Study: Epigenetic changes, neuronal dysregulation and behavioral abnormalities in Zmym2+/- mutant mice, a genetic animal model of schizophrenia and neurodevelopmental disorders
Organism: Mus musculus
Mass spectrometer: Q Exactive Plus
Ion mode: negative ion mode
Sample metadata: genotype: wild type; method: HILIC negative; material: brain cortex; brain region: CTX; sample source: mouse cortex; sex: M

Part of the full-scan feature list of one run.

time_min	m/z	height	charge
6.65	96.976	2.8e5	-
6.65	116.035	1.4e5	-
6.65	85.030	9.0e5	1
6.65	122.976	3.7e5	-
6.66	103.040	1.0e6	1
6.66	101.024	8.5e5	1
6.66	141.017	1.0e6	1
6.66	173.009	9.0e5	-
6.66	142.999	2.4e5	-
6.66	177.040	2.1e5	-
6.67	156.991	1.6e6	-
6.67	75.009	2.1e5	-
6.67	114.999	2.0e5	-
6.68	99.009	5.4e5	-
6.68	75.009	2.4e5	-
6.69	123.992	2.9e5	-
6.69	97.988	1.5e5	-
6.69	116.007	1.4e6	-
6.70	99.009	5.1e5	-
6.70	75.009	3.0e5	-
6.70	210.992	1.7e5	-
6.71	94.981	1.4e6	-
6.71	172.986	5.2e5	1
6.71	244.971	1.8e5	-
6.72	123.992	3.2e5	-
6.73	76.970	1.7e6	-
6.73	78.959	5.9e5	-
6.73	115.000	3.5e5	-
6.73	75.009	3.1e5	-
6.74	606.075	5.5e5	-
6.76	76.970	1.6e6	-
6.77	75.009	1.5e5	-
6.77	87.009	4.3e5	-
6.78	170.970	2.4e5	-
6.78	76.970	1.3e6	-
6.78	268.947	2.0e5	-
6.79	90.028	2.3e5	-
6.80	122.976	2.0e5	-
6.80	449.292	1.4e5	-
6.81	133.010	5.7e5	-
6.81	72.017	1.7e5	-
6.81	99.009	1.3e5	-
6.81	141.017	1.1e6	-
6.82	76.970	1.2e6	-
6.82	122.976	4.5e5	-
6.83	390.255	1.4e5	-
6.83	142.999	2.4e5	-
6.83	168.963	1.7e5	-
6.84	300.049	3.6e5	1
6.84	123.992	2.6e5	-
6.84	96.976	2.4e5	-
6.84	94.981	1.4e6	-
6.85	142.999	2.8e5	-
6.85	122.976	6.4e5	-
6.86	76.970	1.3e6	-
6.87	99.009	2.4e5	-
6.88	122.976	6.0e5	-
6.89	76.970	1.4e6	-
6.89	139.015	1.2e6	-
6.89	142.999	3.3e5	-
6.89	129.020	1.3e5	-
6.90	141.017	1.0e6	-
6.90	123.992	2.7e5	-
6.91	103.004	4.2e5	1
6.91	142.999	2.7e5	-
6.92	122.976	6.7e5	-
6.92	76.970	1.5e6	-
6.92	73.030	8.0e5	-
6.93	142.999	2.9e5	-
6.93	114.980	1.6e5	-
6.93	124.999	2.7e5	-
6.95	130.087	1.9e5	-
6.95	96.970	1.5e5	-
6.96	89.024	1.3e6	-
6.96	122.976	5.8e5	-
6.97	76.970	1.5e6	-
6.98	122.976	6.7e5	-
6.98	425.081	4.6e5	1
6.98	96.976	2.2e5	-
6.98	142.999	3.0e5	-
6.98	129.020	1.3e5	-
6.99	141.017	1.0e6	-
7.00	142.999	3.1e5	-
7.00	124.999	2.6e5	-
7.00	158.989	2.5e5	-
7.00	130.087	1.7e5	-
7.00	122.976	6.7e5	-
7.00	123.992	2.6e5	1
7.01	308.891	1.3e5	-
7.01	123.992	2.4e5	-
7.02	270.935	5.6e5	-
7.02	96.976	2.3e5	-
7.03	122.976	7.1e5	-
7.03	142.999	3.0e5	-
7.04	96.970	7.9e5	-
7.04	73.030	4.6e5	-
7.04	78.959	5.0e5	-
7.04	127.077	1.5e5	-
7.05	130.087	1.9e5	-
7.05	157.994	1.6e5	-
